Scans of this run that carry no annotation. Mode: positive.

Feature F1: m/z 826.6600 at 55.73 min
[184.006,93]; [184.903,4]; [627.555,39]; [683.593,5]; [684.700,8]; [685.645,100]
[767.538,4]; [808.689,4]

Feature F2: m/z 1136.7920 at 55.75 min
[614.719,3]; [632.645,51]; [650.691,6]; [794.803,7]; [812.749,3]; [956.785,12]
[974.811,11]; [1118.815,100]; [1119.453,8]

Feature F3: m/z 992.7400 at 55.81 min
[309.266,34]; [330.966,24]; [609.389,16]; [635.671,23]; [643.350,17]; [648.630,19]
[649.934,26]; [654.828,18]; [663.632,29]; [719.864,16]; [793.031,24]; [872.396,25]
[899.696,23]; [905.706,19]; [929.523,21]; [960.619,20]; [974.839,100]; [975.771,67]

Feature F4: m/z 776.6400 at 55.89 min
[184.016,100]; [185.013,28]; [186.004,11]; [385.256,34]; [387.289,8]; [390.247,18]
[391.277,2]; [392.277,94]; [577.536,5]; [591.553,22]; [634.600,3]; [635.603,30]
[652.620,9]; [733.601,5]; [758.587,18]

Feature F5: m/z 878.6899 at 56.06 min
[184.040,100]; [564.551,2]; [577.552,9]; [578.574,2]; [579.560,8]; [605.639,8]
[695.680,4]; [737.695,13]; [742.549,3]; [747.063,3]; [747.762,15]; [760.625,4]
[761.626,16]; [796.765,4]; [810.752,2]; [819.732,9]; [860.590,3]; [861.756,5]

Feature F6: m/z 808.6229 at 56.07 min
[93.069,3]; [95.085,3]; [107.085,2]; [121.100,3]; [135.116,2]; [146.980,3]
[184.072,100]; [264.267,6]; [322.345,6]; [389.302,40]; [417.332,4]; [420.320,12]

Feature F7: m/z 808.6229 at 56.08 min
[184.050,11]; [389.311,30]; [392.318,12]; [417.355,5]; [420.336,100]; [421.390,2]
[446.363,3]; [627.657,2]; [628.665,9]; [646.676,4]; [667.669,11]; [749.568,10]
[790.676,14]

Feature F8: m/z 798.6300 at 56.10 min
[183.988,100]; [184.895,6]; [459.226,8]; [460.312,9]; [599.583,3]; [613.555,7]
[616.680,4]; [617.644,14]; [618.630,27]; [635.621,5]; [636.708,11]; [657.676,43]
[664.406,2]; [738.607,15]; [739.548,46]; [740.524,7]; [755.581,8]; [780.523,5]

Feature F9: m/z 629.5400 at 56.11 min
[175.150,4]; [264.237,62]; [265.205,19]; [266.228,4]; [267.207,7]; [270.240,4]
[271.191,10]; [289.198,9]; [292.307,4]; [341.265,100]; [342.289,43]; [343.316,25]
[345.249,28]; [387.293,4]; [389.329,4]; [610.703,4]; [611.600,16]; [612.617,13]

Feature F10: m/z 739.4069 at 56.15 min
[265.199,3]; [339.943,17]; [347.333,28]; [365.333,100]; [378.320,3]; [379.265,4]
[598.514,3]; [603.612,3]; [614.692,3]; [683.455,2]; [721.714,9]; [722.373,39]

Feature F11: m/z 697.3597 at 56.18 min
[305.316,18]; [311.313,2]; [323.283,100]; [340.008,22]; [573.576,4]; [599.574,3]
[641.559,15]; [678.851,12]; [680.225,96]

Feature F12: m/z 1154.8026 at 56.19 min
[650.651,12]; [668.656,100]; [830.676,15]; [992.746,25]; [1136.838,4]

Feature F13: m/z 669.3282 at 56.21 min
[254.030,3]; [277.252,4]; [283.346,3]; [295.282,32]; [311.269,3]; [339.991,11]
[544.640,2]; [545.516,2]; [612.523,11]; [613.533,28]; [633.797,2]; [650.698,100]
[651.714,79]; [652.352,39]

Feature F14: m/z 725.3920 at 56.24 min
[237.238,2]; [333.329,23]; [339.959,21]; [351.322,100]; [361.238,6]; [362.330,7]
[364.239,23]; [365.237,21]; [666.494,9]; [669.553,5]; [681.509,2]; [707.671,18]
[708.379,53]

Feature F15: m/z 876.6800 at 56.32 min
[184.013,100]; [526.433,10]; [577.549,24]; [590.572,4]; [592.634,2]; [603.525,11]
[605.456,3]; [691.793,9]; [693.643,2]; [735.704,33]; [745.647,6]; [794.724,2]
[817.705,6]; [858.613,2]; [859.794,8]

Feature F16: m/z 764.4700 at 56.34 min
[184.072,100]; [185.075,19]; [186.076,11]; [322.344,4]; [640.594,5]

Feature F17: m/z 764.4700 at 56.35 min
[184.011,85]; [185.015,22]; [186.016,12]; [321.998,21]; [323.030,7]; [378.249,6]
[387.295,3]; [389.395,14]; [390.401,40]; [407.418,35]; [408.415,100]; [579.613,3]
[623.524,26]; [639.684,2]; [640.644,13]; [746.461,11]; [747.424,42]

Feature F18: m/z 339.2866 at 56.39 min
[81.105,13]; [83.112,8]; [95.071,18]; [97.098,12]; [109.060,13]; [111.065,7]
[121.056,18]; [123.071,8]; [135.074,23]; [149.099,16]; [151.088,8]; [163.093,12]
[177.121,8]; [247.204,53]; [265.219,100]; [303.272,14]; [321.286,37]; [322.291,14]

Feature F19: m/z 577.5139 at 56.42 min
[123.067,2]; [135.090,3]; [137.101,2]; [149.027,2]; [151.065,2]; [237.177,3]
[239.170,15]; [247.196,6]; [265.210,30]; [312.302,2]; [313.231,3]; [321.255,9]
[503.579,5]; [521.461,2]; [559.590,5]; [560.631,3]; [569.039,2]; [577.520,100]

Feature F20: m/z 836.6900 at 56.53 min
[95.085,3]; [121.100,2]; [184.072,47]; [252.267,3]; [264.267,19]; [280.298,19]
[292.298,100]; [294.312,2]; [310.308,10]; [362.274,3]; [644.628,3]; [653.602,3]
[656.630,10]; [658.645,6]

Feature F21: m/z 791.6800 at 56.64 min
[183.985,100]; [184.981,26]; [185.978,8]; [605.513,8]; [606.547,82]; [650.598,16]
[667.630,2]; [732.535,2]; [773.665,9]

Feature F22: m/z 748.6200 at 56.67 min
[184.021,100]; [184.996,5]; [364.234,19]; [385.257,7]; [607.576,11]; [730.582,3]

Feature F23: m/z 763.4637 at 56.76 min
[184.012,100]; [185.018,21]; [186.020,8]; [322.000,15]; [389.392,34]; [407.409,85]
[578.601,6]; [746.338,32]

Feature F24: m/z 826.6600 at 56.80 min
[184.001,100]; [184.972,3]; [504.343,3]; [627.556,41]; [664.684,16]; [684.838,2]
[685.636,69]; [766.599,16]; [767.577,8]; [808.695,3]

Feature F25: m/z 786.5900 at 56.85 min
[183.994,100]; [391.258,2]; [392.324,2]; [447.402,2]; [522.343,2]; [624.653,17]
[645.612,18]; [768.701,3]

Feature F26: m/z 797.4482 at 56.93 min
[184.003,22]; [423.408,70]; [459.199,4]; [616.608,3]; [656.593,4]; [737.554,12]
[738.582,8]; [779.474,7]; [780.408,100]; [781.047,3]

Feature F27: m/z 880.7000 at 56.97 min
[184.014,100]; [184.994,25]; [185.987,9]; [593.458,3]; [594.584,3]; [739.686,5]
[749.741,5]; [863.558,12]

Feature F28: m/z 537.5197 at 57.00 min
[99.095,10]; [113.092,8]; [123.056,5]; [127.066,14]; [141.091,18]; [155.096,24]
[169.114,17]; [183.128,10]; [225.206,41]; [239.179,15]; [257.206,5]; [263.241,28]
[281.240,100]; [282.194,5]; [297.251,34]; [309.316,5]; [504.130,9]; [519.997,35]

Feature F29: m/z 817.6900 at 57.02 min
[184.003,65]; [185.000,13]; [185.989,3]; [632.596,7]; [654.678,18]; [655.659,100]
[656.296,3]; [758.551,4]; [759.566,2]; [799.737,6]; [817.701,3]

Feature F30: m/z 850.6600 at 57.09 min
[146.981,1]; [184.072,41]; [850.669,100]

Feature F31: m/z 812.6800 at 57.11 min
[184.072,57]; [252.266,18]; [253.270,15]; [254.273,4]; [264.266,100]; [265.270,92]
[266.273,22]; [282.277,7]; [283.280,7]; [620.618,3]; [631.617,4]; [632.619,18]
[633.634,2]; [634.633,9]; [650.630,3]

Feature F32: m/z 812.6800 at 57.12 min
[184.016,3]; [264.222,3]; [265.205,3]; [619.668,3]; [620.645,5]; [627.578,8]
[630.682,16]; [631.676,49]; [632.663,100]; [633.662,6]; [634.663,11]; [648.692,6]
[649.686,22]; [650.659,45]; [753.623,2]; [794.724,2]

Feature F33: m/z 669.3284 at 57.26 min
[277.336,2]; [295.263,22]; [311.339,3]; [340.043,8]; [613.589,6]; [650.689,100]
[651.701,68]; [652.347,27]

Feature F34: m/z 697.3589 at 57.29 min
[305.264,14]; [311.328,2]; [323.268,79]; [339.959,21]; [411.451,19]; [573.488,7]
[599.610,2]; [633.649,2]; [641.433,13]; [678.776,11]; [680.163,100]; [680.903,3]

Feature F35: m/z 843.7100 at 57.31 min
[184.014,100]; [184.993,25]; [185.991,6]; [505.211,2]; [718.664,2]; [824.719,17]
[825.734,29]

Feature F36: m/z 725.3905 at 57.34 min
[333.295,23]; [339.961,19]; [351.334,100]; [361.235,4]; [362.305,4]; [364.224,17]
[365.224,16]; [666.557,6]; [707.019,2]; [708.220,63]

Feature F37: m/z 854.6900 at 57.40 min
[183.990,100]; [185.006,6]; [655.669,3]; [713.660,22]; [794.656,7]; [795.590,7]
[836.769,3]

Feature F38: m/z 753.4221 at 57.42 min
[339.973,19]; [361.336,36]; [362.277,5]; [364.250,3]; [365.303,2]; [379.357,100]
[392.274,23]; [393.267,17]; [612.627,3]; [709.605,2]; [734.848,3]; [736.217,46]

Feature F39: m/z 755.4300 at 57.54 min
[291.232,2]; [339.987,18]; [341.045,10]; [342.028,17]; [361.340,37]; [362.389,17]
[363.337,23]; [379.350,100]; [380.374,62]; [381.407,80]; [392.330,7]; [393.348,7]
[614.614,4]; [695.482,4]; [696.543,7]; [711.631,4]; [737.696,24]; [738.405,95]

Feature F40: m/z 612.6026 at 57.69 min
[264.211,100]; [265.213,3]; [366.344,5]; [594.779,3]; [595.737,4]

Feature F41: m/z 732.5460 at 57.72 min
[183.973,100]; [313.204,3]; [341.265,10]; [364.222,16]; [369.318,5]; [392.261,43]
[393.272,6]; [394.272,3]; [420.307,22]; [591.555,14]; [714.601,14]

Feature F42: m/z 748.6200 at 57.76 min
[184.016,100]; [185.012,6]; [364.237,30]; [385.266,12]; [390.277,2]; [607.584,11]
[730.521,6]

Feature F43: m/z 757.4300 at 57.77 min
[103.999,3]; [116.053,3]; [143.096,3]; [145.188,3]; [146.981,25]; [184.072,100]
[185.075,12]; [204.066,3]; [258.007,4]; [473.160,3]; [542.962,3]; [552.499,7]
[574.489,6]; [666.484,4]

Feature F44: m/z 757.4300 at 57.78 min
[183.983,23]; [341.967,15]; [343.056,7]; [361.372,8]; [362.368,15]; [363.351,25]
[364.332,9]; [379.361,23]; [380.374,52]; [381.366,100]; [382.390,16]; [383.379,12]
[390.257,7]; [573.542,7]; [697.503,39]; [698.511,25]; [739.773,24]; [740.447,62]

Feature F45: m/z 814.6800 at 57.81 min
[184.014,100]; [184.983,10]; [628.644,3]; [629.580,43]; [632.731,2]; [633.656,2]
[634.621,3]; [651.876,2]; [652.715,5]; [673.631,13]; [691.746,4]; [755.535,10]
[796.744,34]

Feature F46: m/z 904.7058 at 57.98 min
[184.019,100]; [184.897,4]; [592.495,10]; [605.674,2]; [721.760,4]; [763.676,15]
[768.705,4]; [845.743,3]; [887.789,3]

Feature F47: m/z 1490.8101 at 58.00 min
[718.576,16]; [719.688,29]; [720.611,14]; [730.499,14]; [733.619,35]; [744.723,17]
[745.679,37]; [746.711,100]; [747.736,14]; [758.757,38]; [759.625,71]; [760.563,30]
[786.800,59]; [787.691,19]; [788.575,12]; [813.954,12]; [999.925,11]; [1432.583,13]

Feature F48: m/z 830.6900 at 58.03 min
[183.999,60]; [184.992,11]; [185.992,3]; [668.680,100]; [669.285,4]; [687.693,3]
[688.654,5]; [689.659,41]; [771.503,4]; [787.557,2]; [812.853,3]

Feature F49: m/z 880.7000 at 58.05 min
[184.013,100]; [185.005,20]; [186.104,6]; [579.602,2]; [593.566,4]; [607.695,3]
[621.561,6]; [738.907,4]; [739.694,28]; [749.691,6]; [763.682,3]; [793.532,5]
[798.681,7]; [821.722,7]; [837.744,2]; [862.692,3]; [863.559,11]

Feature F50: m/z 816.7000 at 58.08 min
[184.055,100]; [185.027,14]; [797.744,8]; [798.750,25]

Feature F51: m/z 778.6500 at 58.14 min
[183.996,52]; [184.980,15]; [185.963,6]; [371.001,10]; [371.993,4]; [387.246,17]
[390.247,4]; [392.252,44]; [393.279,3]; [418.279,3]; [637.538,10]; [654.629,100]
[655.609,9]; [743.747,3]; [760.603,9]

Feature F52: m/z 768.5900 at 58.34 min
[184.022,31]; [627.549,100]; [628.229,3]; [709.534,14]

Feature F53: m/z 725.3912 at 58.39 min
[333.331,25]; [339.965,18]; [351.315,100]; [361.272,8]; [362.267,12]; [364.256,32]
[365.254,28]; [601.621,2]; [666.523,21]; [669.594,2]; [706.867,3]; [707.786,25]
[708.396,54]

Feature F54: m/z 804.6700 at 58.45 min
[183.980,100]; [184.982,18]; [185.972,5]; [420.288,5]; [605.553,10]; [661.598,7]
[662.631,12]; [663.628,86]; [680.733,3]; [745.496,3]; [786.657,5]

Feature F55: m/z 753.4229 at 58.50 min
[339.989,17]; [361.364,35]; [362.307,2]; [379.356,100]; [392.295,8]; [393.291,6]
[736.295,47]

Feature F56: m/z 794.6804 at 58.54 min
[184.072,100]; [252.267,6]; [264.267,59]; [280.297,2]; [282.277,6]; [292.298,21]
[310.308,2]; [616.634,3]

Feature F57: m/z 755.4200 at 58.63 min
[340.054,16]; [342.012,18]; [361.418,36]; [362.299,18]; [363.349,33]; [364.382,8]
[379.335,98]; [380.361,53]; [381.386,74]; [392.281,30]; [393.273,35]; [394.285,10]
[572.559,8]; [614.620,43]; [695.580,10]; [696.615,33]; [737.584,17]; [738.432,100]

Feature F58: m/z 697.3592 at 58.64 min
[305.299,11]; [311.236,3]; [323.285,91]; [339.979,25]; [573.591,5]; [599.514,5]
[641.520,7]; [678.690,14]; [680.174,100]

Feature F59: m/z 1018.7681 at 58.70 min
[599.626,10]; [634.756,10]; [658.548,10]; [676.653,13]; [772.663,10]; [801.785,16]
[805.925,15]; [868.603,11]; [882.859,42]; [901.658,15]; [933.691,35]; [935.791,13]
[936.644,16]; [943.015,13]; [983.708,33]; [985.377,43]; [1000.886,100]; [1001.755,13]

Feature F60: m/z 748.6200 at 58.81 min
[184.011,100]; [185.005,7]; [186.036,2]; [364.241,39]; [385.266,15]; [390.261,3]
[607.575,12]; [730.527,7]

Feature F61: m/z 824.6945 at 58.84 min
[121.102,2]; [146.981,3]; [184.072,100]; [185.076,4]; [252.267,6]; [264.267,26]
[266.282,7]; [278.282,34]; [280.298,12]; [282.281,2]; [292.298,64]; [296.292,2]
[310.308,5]; [644.630,10]; [646.654,5]; [692.782,2]; [765.571,3]

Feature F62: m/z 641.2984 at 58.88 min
[267.236,41]; [283.234,3]; [339.966,15]; [341.356,2]; [355.364,4]; [584.476,2]
[585.527,4]; [622.651,48]; [624.074,100]; [624.833,2]

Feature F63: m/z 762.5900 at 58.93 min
[184.027,100]; [184.990,24]; [186.004,9]; [378.221,2]; [577.544,13]; [621.616,3]

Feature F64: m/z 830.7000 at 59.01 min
[183.990,11]; [184.963,2]; [668.675,100]; [669.358,4]; [689.673,11]; [812.758,2]

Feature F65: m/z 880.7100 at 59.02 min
[184.008,100]; [184.991,6]; [592.564,3]; [697.670,2]; [739.667,22]; [793.599,2]
[798.725,2]; [821.710,3]; [862.882,3]; [863.587,4]

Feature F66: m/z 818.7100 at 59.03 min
[184.012,100]; [184.996,16]; [186.005,5]; [633.588,6]; [677.581,2]; [759.546,3]
[799.769,5]; [800.743,13]

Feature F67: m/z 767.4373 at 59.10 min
[184.014,23]; [185.119,3]; [264.282,2]; [339.979,14]; [375.355,34]; [393.353,100]
[393.968,4]; [586.690,3]; [587.727,2]; [620.703,2]; [625.553,7]; [626.564,64]
[642.698,3]; [643.772,3]; [707.539,11]; [708.524,10]; [711.582,2]; [750.314,39]

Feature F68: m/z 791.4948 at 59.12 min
[184.003,47]; [184.972,9]; [186.013,3]; [321.898,16]; [417.419,47]; [435.412,95]
[436.051,2]; [605.590,10]; [606.572,100]; [649.543,4]; [650.558,16]; [731.482,4]
[732.530,3]; [747.555,2]; [772.702,2]; [773.823,5]; [774.480,20]

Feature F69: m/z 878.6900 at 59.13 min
[184.019,100]; [577.544,3]; [579.599,4]; [592.503,2]; [605.599,4]; [695.643,2]
[737.672,47]; [747.631,3]; [761.588,4]; [819.703,6]

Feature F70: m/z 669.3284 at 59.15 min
[295.263,11]; [339.988,3]; [632.684,3]; [633.663,2]; [650.707,100]; [651.678,81]
[652.321,14]

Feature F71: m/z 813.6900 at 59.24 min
[184.072,100]; [339.287,6]; [340.290,4]

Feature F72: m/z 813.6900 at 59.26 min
[184.025,64]; [184.878,3]; [339.278,12]; [340.280,10]; [390.282,11]; [391.270,8]
[424.410,4]; [446.376,4]; [447.366,4]; [474.393,82]; [475.404,100]; [628.578,35]
[632.675,4]; [650.685,4]; [651.694,6]; [672.639,7]; [794.830,3]; [795.720,40]

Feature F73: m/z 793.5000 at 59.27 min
[184.009,99]; [184.954,15]; [264.237,10]; [321.871,17]; [324.030,13]; [417.432,36]
[418.434,19]; [419.409,33]; [435.424,75]; [436.433,44]; [437.460,69]; [608.679,16]
[612.708,10]; [651.654,10]; [652.559,100]; [734.588,9]; [775.645,14]; [776.472,49]

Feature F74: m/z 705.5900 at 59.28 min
[184.023,100]; [184.984,6]; [564.635,2]; [579.383,10]; [687.598,10]

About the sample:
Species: Homo sapiens
Mass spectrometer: LTQ Orbitrap Velos
Preparation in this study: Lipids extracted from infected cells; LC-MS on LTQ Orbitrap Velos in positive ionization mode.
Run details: time: 60 h post-infection; material: cells; treatment: icSARS-CoV infection; method: lipidomics, positive ionization, LTQ Orbitrap Velos; dose: MOI 5; strain: 2B4
Title: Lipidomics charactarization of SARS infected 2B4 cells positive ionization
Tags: proteomics
